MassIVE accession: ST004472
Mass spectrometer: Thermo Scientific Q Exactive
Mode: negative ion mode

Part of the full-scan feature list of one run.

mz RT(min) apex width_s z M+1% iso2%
567.996 7.08 3.8e4 55 - - -
295.609 7.11 2.2e5 7 - - -
218.935 7.11 1.3e5 21 - - -
217.030 7.11 5.0e4 46 - - -
309.088 7.11 4.3e4 7 - - -
158.871 7.11 3.9e4 16 - - -
296.617 7.13 3.1e5 9 2 33 -
135.020 7.13 1.5e5 7 - - -
219.141 7.13 1.4e5 20 - - -
91.030 7.13 1.2e5 7 - - -
391.070 7.13 1.1e5 10 - - -
328.168 7.13 7.0e4 49 - - -
179.094 7.13 4.6e4 7 - - -
221.138 7.13 4.3e4 27 - - -
254.082 7.13 4.1e4 16 - - -
114.936 7.15 4.3e5 52 - - -
149.024 7.15 2.7e5 47 - - -
116.934 7.15 2.0e5 27 - - -
327.181 7.15 1.1e5 7 - - -
241.030 7.15 1.0e5 14 - - -
167.035 7.15 8.9e4 21 - - -
243.046 7.15 8.6e4 9 - - -
166.014 7.15 3.9e4 24 - - -
157.087 7.15 3.9e4 17 - - -
127.897 7.18 2.9e5 14 - - -
172.088 7.18 1.4e5 6 - - -
216.078 7.18 1.2e5 6 - - -
311.104 7.18 9.2e4 6 - - -
312.088 7.18 7.3e4 6 - - -
171.102 7.18 7.0e4 9 - - -
215.070 7.18 6.8e4 13 - - -
243.027 7.18 3.9e4 6 - - -
190.051 7.18 3.9e4 26 - - -
206.082 7.20 3.6e5 6 - - -
252.054 7.20 3.2e5 7 - - -
165.078 7.20 3.0e5 14 - - -
134.866 7.20 2.6e5 17 - - -
172.040 7.20 1.4e5 10 - - -
147.066 7.20 1.4e5 13 - - -
254.051 7.20 7.9e4 7 - - -
136.863 7.22 2.0e5 11 - - -
188.035 7.22 1.6e5 7 - - -
224.165 7.22 1.6e5 11 - - -
676.333 7.22 1.0e5 31 - - -
137.083 7.22 1.0e5 11 - - -
594.499 7.22 1.0e5 31 - - -
271.041 7.22 7.1e4 6 - - -
251.115 7.22 6.3e4 7 - - -
160.051 7.22 5.5e4 9 - - -
944.510 7.22 5.4e4 36 - - -
178.051 7.25 4.2e5 7 - - -
597.494 7.25 1.8e5 31 - - -
624.994 7.25 1.4e5 36 - - -
458.995 7.25 1.4e5 30 - - -
544.491 7.25 1.3e5 30 - - -
194.976 7.25 9.4e4 31 - - -
764.671 7.25 8.8e4 29 - - -
943.011 7.25 8.7e4 11 - - -
571.991 7.25 7.4e4 40 - - -
786.001 7.25 6.2e4 39 - - -
945.343 7.25 5.9e4 31 - - -
661.994 7.25 5.2e4 26 - - -
693.668 7.25 5.1e4 34 - - -
467.981 7.25 4.4e4 29 - - -
943.510 7.25 4.4e4 11 - - -
593.500 7.25 4.4e4 47 - - -
802.670 7.27 1.1e5 34 - - -
874.005 7.27 9.8e4 29 - - -
874.671 7.27 7.9e4 13 - - -
231.953 7.27 7.9e4 31 - - -
729.003 7.27 4.9e4 7 - - -
198.062 7.27 4.5e4 29 - - -
623.996 7.30 2.1e5 31 - - -
178.949 7.30 1.4e5 37 - - -
598.492 7.30 1.2e5 36 - - -
70.965 7.30 1.1e5 23 - - -
143.027 7.30 1.1e5 23 - - -
872.009 7.30 1.1e5 29 - - -
141.029 7.30 1.1e5 23 - - -
196.063 7.30 9.0e4 37 - - -
72.963 7.30 8.7e4 37 - - -
942.014 7.30 8.0e4 33 - - -
926.342 7.30 7.8e4 30 - - -
871.343 7.30 7.7e4 30 - - -
731.000 7.30 7.1e4 27 - - -
978.679 7.30 5.5e4 7 - - -
329.922 7.30 4.9e4 24 - - -
980.675 7.30 4.7e4 17 - - -
839.669 7.30 4.6e4 14 - - -
493.485 7.32 1.2e5 30 - - -
784.003 7.32 9.6e4 13 - - -
329.981 7.32 9.4e4 31 - - -
194.065 7.32 6.9e4 36 - - -
600.489 7.32 6.7e4 20 - - -
589.325 7.32 6.2e4 23 - - -
620.002 7.32 5.7e4 10 - - -
623.330 7.32 5.6e4 11 - - -
945.508 7.32 5.4e4 10 - - -
233.045 7.32 5.0e4 16 - - -
820.336 7.32 4.6e4 11 - - -
87.999 7.34 9.0e4 31 - - -
554.656 7.34 8.4e4 30 - - -
235.049 7.34 7.9e4 9 - - -
89.997 7.34 6.6e4 31 - - -
331.978 7.34 5.6e4 27 - - -
942.679 7.34 5.2e4 21 - - -
348.997 7.34 5.1e4 10 - - -
488.492 7.37 3.6e5 30 - - -
839.004 7.37 2.3e5 30 - - -
380.489 7.37 1.9e5 33 - - -
501.653 7.37 1.5e5 27 - - -
519.986 7.37 1.5e5 30 - - -
570.993 7.37 1.5e5 29 - - -
543.492 7.37 1.4e5 30 - - -
569.994 7.37 1.4e5 29 - - -
459.994 7.37 1.3e5 29 - - -
677.664 7.37 1.2e5 19 - - -
545.489 7.37 1.1e5 30 1 50 -
479.325 7.37 1.1e5 30 - - -
731.333 7.37 1.1e5 14 - - -
443.324 7.37 9.6e4 26 - - -
675.002 7.37 9.3e4 30 - - -
621.000 7.37 9.0e4 29 - - -
587.994 7.37 8.9e4 30 - - -
657.334 7.37 8.7e4 29 - - -
768.000 7.37 8.7e4 26 - - -
696.331 7.37 8.1e4 27 - - -
800.673 7.37 7.9e4 31 - - -
499.323 7.37 7.8e4 33 - - -
875.337 7.37 6.9e4 33 - - -
534.325 7.37 6.6e4 21 - - -
392.318 7.37 6.2e4 30 - - -
696.998 7.37 5.9e4 24 - - -
622.663 7.37 5.1e4 23 - - -
680.326 7.37 4.7e4 13 - - -
326.487 7.39 2.1e5 30 - - -
487.494 7.39 1.9e5 30 - - -
568.996 7.39 1.2e5 27 - - -
873.340 7.39 1.1e5 30 - - -
787.000 7.39 9.0e4 24 - - -
660.662 7.39 8.6e4 34 - - -
276.931 7.39 7.7e4 40 - - -
782.007 7.39 5.8e4 40 - - -
821.002 7.39 5.8e4 20 - - -
249.978 7.39 5.4e4 26 - - -
768.666 7.39 5.3e4 27 - - -
764.006 7.39 5.3e4 17 - - -
444.656 7.41 2.2e5 30 - - -
277.478 7.41 1.9e5 30 - - -
732.665 7.41 6.5e4 27 - - -
837.672 7.41 6.5e4 26 - - -
691.339 7.41 6.0e4 37 - - -
841.334 7.41 6.0e4 33 - - -
355.484 7.41 6.0e4 30 - - -
495.662 7.41 5.8e4 17 - - -
925.010 7.41 5.0e4 16 - - -
511.999 7.41 4.1e4 27 - - -
840.002 7.44 2.0e5 33 - - -
596.495 7.44 1.8e5 34 - - -
514.993 7.44 1.7e5 29 - - -
766.003 7.44 1.2e5 29 - - -
731.999 7.44 1.1e5 27 - - -
190.054 7.44 1.1e5 6 - - -
945.009 7.44 9.5e4 30 - - -
786.334 7.44 8.9e4 36 - - -
801.338 7.44 8.8e4 33 - - -
411.317 7.44 8.5e4 27 - - -
183.999 7.44 6.9e4 34 - - -
540.497 7.44 5.8e4 26 - - -
946.506 7.44 4.2e4 16 - - -
517.989 7.46 4.0e5 30 - - -
694.001 7.46 3.8e5 30 1 23 -
427.653 7.46 3.2e5 29 - - -
275.481 7.46 3.0e5 30 - - -
496.993 7.46 2.9e5 29 1 23 -
438.485 7.46 2.6e5 30 - - -
552.659 7.46 2.4e5 27 - - -
426.322 7.46 2.1e5 29 - - -
446.653 7.46 1.8e5 29 - - -
359.978 7.46 1.7e5 30 - - -
480.657 7.46 1.7e5 29 - - -
659.331 7.46 1.4e5 20 - - -
479.991 7.46 1.4e5 20 - - -
542.493 7.46 1.3e5 31 - - -
835.342 7.46 1.3e5 30 1 42 -
439.483 7.46 1.3e5 30 - - -
143.028 7.46 1.1e5 19 - - -
141.030 7.46 1.1e5 19 - - -
70.965 7.46 1.1e5 16 - - -
692.005 7.46 1.0e5 29 - - -
514.660 7.46 9.7e4 30 - - -
482.654 7.46 9.4e4 23 - - -
836.508 7.46 9.2e4 16 - - -
586.662 7.46 8.2e4 24 - - -
781.674 7.46 7.6e4 33 - - -
499.988 7.46 7.5e4 29 - - -
391.653 7.46 7.5e4 29 - - -
729.337 7.46 7.3e4 30 - - -
891.006 7.46 6.8e4 30 - - -
781.007 7.46 6.5e4 27 - - -
